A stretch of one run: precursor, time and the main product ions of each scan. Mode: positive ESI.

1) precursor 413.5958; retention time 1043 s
<217.0098, 23>
<230.9918, 36>
<232.9937, 67>
<235.0330, 21>
<244.9616, 82>
<246.9772, 41>
<254.9834, 22>
<258.9654, 100>
<265.0955, 23>
<271.0164, 28>
<273.0173, 35>
<287.0206, 34>
<299.0519, 28>
<301.0981, 59>
<315.0285, 51>
<371.1944, 43>
<384.1737, 32>
<395.1980, 31>

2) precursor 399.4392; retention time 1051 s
<130.1373, 57>
<212.1513, 16>
<217.0836, 34>
<244.9993, 14>
<301.0844, 12>
<311.1838, 14>
<321.1779, 12>
<327.2801, 17>
<336.2101, 11>
<341.3643, 100>
<342.3532, 34>
<359.0843, 19>
<380.3458, 10>
<381.2606, 15>
<382.3036, 13>
<384.2977, 18>
<388.9772, 23>
<397.4868, 21>

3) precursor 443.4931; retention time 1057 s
<226.8892, 38>
<261.1197, 64>
<262.1042, 16>
<262.7592, 14>
<306.8224, 100>
<307.8007, 7>
<308.8275, 50>
<315.1522, 17>
<316.2061, 10>
<371.2205, 7>
<373.7940, 6>
<374.1752, 6>
<374.8107, 14>
<375.8110, 6>
<424.2525, 7>
<426.2504, 7>
<427.1984, 14>
<441.4183, 11>

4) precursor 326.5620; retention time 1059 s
<111.1284, 6>
<158.9222, 5>
<176.9550, 5>
<186.1884, 100>
<187.2128, 7>
<215.2370, 5>
<221.1597, 4>
<225.1038, 5>
<230.8779, 4>
<238.7966, 3>
<239.1279, 13>
<240.2139, 4>
<266.2100, 3>
<267.1494, 4>
<294.1976, 5>
<308.2767, 4>
<315.2089, 6>
<323.8234, 3>

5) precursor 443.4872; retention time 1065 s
<158.9183, 10>
<226.9061, 47>
<260.8417, 21>
<261.1012, 67>
<261.8448, 12>
<296.7650, 13>
<301.1792, 10>
<306.8121, 100>
<308.8190, 39>
<315.1588, 10>
<316.0289, 15>
<352.7092, 11>
<401.1750, 13>
<413.0676, 21>
<421.8733, 10>
<425.1813, 11>
<429.5246, 12>
<433.3658, 18>

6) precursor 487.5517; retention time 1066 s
<218.9550, 13>
<261.0500, 13>
<275.1147, 17>
<305.1343, 100>
<315.2360, 25>
<337.1088, 19>
<338.7239, 16>
<339.1104, 12>
<357.1487, 11>
<360.2025, 18>
<399.0543, 17>
<413.1773, 67>
<414.2760, 14>
<415.1312, 31>
<441.2462, 15>
<469.4868, 16>
<471.2260, 13>
<477.8490, 14>

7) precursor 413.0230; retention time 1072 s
<228.9535, 17>
<230.9783, 17>
<232.9819, 15>
<242.9459, 20>
<245.0044, 39>
<256.9886, 18>
<259.0034, 24>
<273.0106, 14>
<285.0480, 18>
<287.0117, 19>
<299.0592, 19>
<301.0105, 12>
<313.0892, 14>
<339.1923, 32>
<383.2034, 100>
<384.1789, 25>
<385.1603, 36>
<395.1514, 14>

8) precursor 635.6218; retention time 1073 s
<311.2667, 18>
<313.2428, 25>
<337.2661, 100>
<338.2450, 26>
<339.2760, 74>
<341.3821, 23>
<463.2584, 11>
<502.2122, 11>
<503.2861, 16>
<503.8591, 12>
<504.3345, 15>
<575.4982, 27>
<576.5005, 14>
<577.4971, 13>
<601.5029, 12>
<602.4730, 12>
<604.5436, 12>
<633.4266, 11>

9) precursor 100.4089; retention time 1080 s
<100.5741, 100>

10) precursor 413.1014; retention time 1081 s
<230.9956, 16>
<233.0778, 16>
<242.9578, 27>
<245.0102, 19>
<256.9720, 26>
<258.9984, 30>
<273.0125, 18>
<287.0214, 13>
<299.0244, 19>
<301.0960, 15>
<313.0146, 14>
<339.1250, 13>
<341.0749, 19>
<383.1712, 100>
<384.2072, 22>
<385.1851, 34>
<393.0928, 14>
<395.2048, 13>

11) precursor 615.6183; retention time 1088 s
<313.2967, 31>
<339.1594, 30>
<359.2371, 31>
<415.2153, 35>
<479.0846, 28>
<523.4480, 51>
<533.3308, 31>
<573.3724, 34>
<589.1199, 31>
<593.3081, 28>
<595.8564, 34>
<596.4647, 28>
<597.3936, 100>
<598.6869, 25>
<598.9821, 27>
<599.3770, 61>
<605.5922, 25>
<612.6046, 25>

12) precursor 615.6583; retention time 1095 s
<245.2337, 16>
<301.2414, 16>
<335.1928, 16>
<359.2164, 18>
<415.2556, 39>
<505.4769, 16>
<545.3983, 17>
<573.2225, 17>
<573.5476, 16>
<575.1200, 17>
<594.1298, 31>
<595.9821, 21>
<596.5546, 39>
<596.9326, 28>
<597.3938, 100>
<598.4348, 62>
<599.4807, 16>
<600.8993, 19>

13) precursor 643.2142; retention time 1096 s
<303.2406, 75>
<339.3195, 75>
<359.2151, 100>
<360.3249, 65>
<543.3794, 67>
<577.2133, 76>
<607.4982, 65>
<608.2834, 77>
<613.3824, 88>
<619.4110, 97>
<620.3383, 63>
<622.3878, 70>
<624.0823, 72>
<624.5682, 88>
<625.4751, 88>
<632.4225, 67>
<633.9624, 71>
<634.8155, 92>

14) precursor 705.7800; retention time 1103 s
<547.7670, 57>
<563.4595, 70>
<564.4402, 80>
<565.4813, 67>
<576.1783, 49>
<605.4814, 55>
<612.0360, 100>
<612.9854, 67>
<657.5075, 49>
<658.4402, 72>
<659.4407, 64>
<684.5271, 43>
<685.2841, 62>
<686.0129, 94>
<686.3008, 53>
<687.5305, 57>
<693.0183, 55>
<694.5856, 49>

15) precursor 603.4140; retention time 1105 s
<342.3806, 76>
<527.3618, 72>
<542.6219, 77>
<544.6078, 100>
<553.7093, 64>
<556.7212, 96>
<560.6593, 52>
<563.5872, 63>
<579.5862, 56>
<579.9880, 52>
<580.6946, 86>
<581.6084, 64>
<582.0565, 56>
<582.4979, 66>
<583.5082, 57>
<586.4099, 79>
<592.0932, 75>
<597.8016, 64>

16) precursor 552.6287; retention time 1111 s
<359.8435, 11>
<361.9103, 100>
<362.8819, 11>
<453.3399, 10>
<471.7220, 9>
<490.3200, 11>
<491.2612, 15>
<491.9455, 10>
<492.4425, 25>
<492.9973, 11>
<493.4458, 17>
<494.2321, 11>
<504.7760, 10>
<505.9785, 13>
<522.5774, 12>
<522.9866, 10>
<523.6317, 15>
<524.7908, 9>

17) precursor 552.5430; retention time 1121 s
<359.8777, 15>
<361.8865, 100>
<362.8751, 8>
<471.6594, 9>
<490.1917, 6>
<490.8356, 13>
<491.2316, 9>
<491.4808, 12>
<491.6985, 10>
<491.9955, 9>
<492.5420, 7>
<492.8499, 10>
<493.7315, 11>
<494.8243, 9>
<522.7769, 10>
<523.4077, 19>
<523.8955, 11>
<550.7009, 6>

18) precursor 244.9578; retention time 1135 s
<120.0640, 23>
<165.0600, 4>
<170.9005, 8>
<172.9452, 100>
<198.9538, 4>
<201.9573, 5>
<215.0879, 9>
<216.0414, 6>
<217.0865, 16>
<219.9430, 6>
<220.7943, 4>
<222.1169, 5>
<226.9544, 4>

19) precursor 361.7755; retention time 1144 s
<184.8655, 11>
<195.0844, 11>
<199.9629, 20>
<255.9907, 17>
<289.7720, 22>
<294.2093, 11>
<313.0843, 18>
<325.2405, 13>
<331.8342, 13>
<334.8836, 21>
<336.7407, 14>
<340.3998, 15>
<342.2759, 100>
<342.8056, 19>
<343.3690, 16>
<343.9153, 37>
<344.9875, 11>
<354.7718, 15>

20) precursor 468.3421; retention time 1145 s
<329.1159, 48>
<335.7408, 48>
<349.1401, 88>
<404.0830, 43>
<415.6791, 50>
<419.0530, 55>
<422.7484, 100>
<427.6931, 60>
<429.7330, 44>
<434.1469, 72>
<434.4661, 43>
<440.7422, 45>
<443.2472, 56>
<444.0764, 58>
<444.8078, 62>
<448.1121, 84>
<451.1507, 94>
<465.4283, 84>

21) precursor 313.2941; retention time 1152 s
<107.0353, 37>
<109.1249, 53>
<117.1478, 39>
<123.1610, 86>
<137.1747, 31>
<139.0922, 58>
<157.0895, 33>
<237.1745, 100>
<239.1531, 32>
<240.2453, 34>
<251.8342, 36>
<257.2050, 80>
<276.0843, 35>
<290.9232, 67>
<292.3040, 33>
<296.0631, 69>
<302.9309, 28>
<311.7490, 59>

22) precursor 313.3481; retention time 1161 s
<109.1111, 67>
<121.1469, 24>
<125.0939, 32>
<135.1107, 41>
<137.0782, 32>
<151.1749, 34>
<173.0843, 25>
<238.1468, 26>
<239.1155, 100>
<241.2449, 28>
<254.8214, 23>
<257.1333, 95>
<266.8032, 30>
<272.7926, 46>
<290.8257, 48>
<292.8668, 22>
<300.8032, 43>
<310.8343, 43>

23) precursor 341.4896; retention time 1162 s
<109.1138, 55>
<123.0469, 32>
<194.9285, 34>
<242.9570, 50>
<249.1342, 100>
<267.1055, 41>
<268.8030, 29>
<285.3441, 64>
<296.2418, 40>
<312.1645, 71>
<314.2092, 48>
<318.8012, 49>
<319.2110, 34>
<320.1022, 46>
<322.1779, 33>
<322.3637, 38>
<324.2518, 53>
<327.0689, 76>

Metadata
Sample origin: Fungi
Instrument: amaZon X
Preparation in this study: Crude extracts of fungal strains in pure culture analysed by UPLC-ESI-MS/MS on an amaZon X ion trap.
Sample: method: UPLC-ESI-MS/MS, amaZon X; material: crude extract of pure fungal culture; setting: root endosphere isolate
Data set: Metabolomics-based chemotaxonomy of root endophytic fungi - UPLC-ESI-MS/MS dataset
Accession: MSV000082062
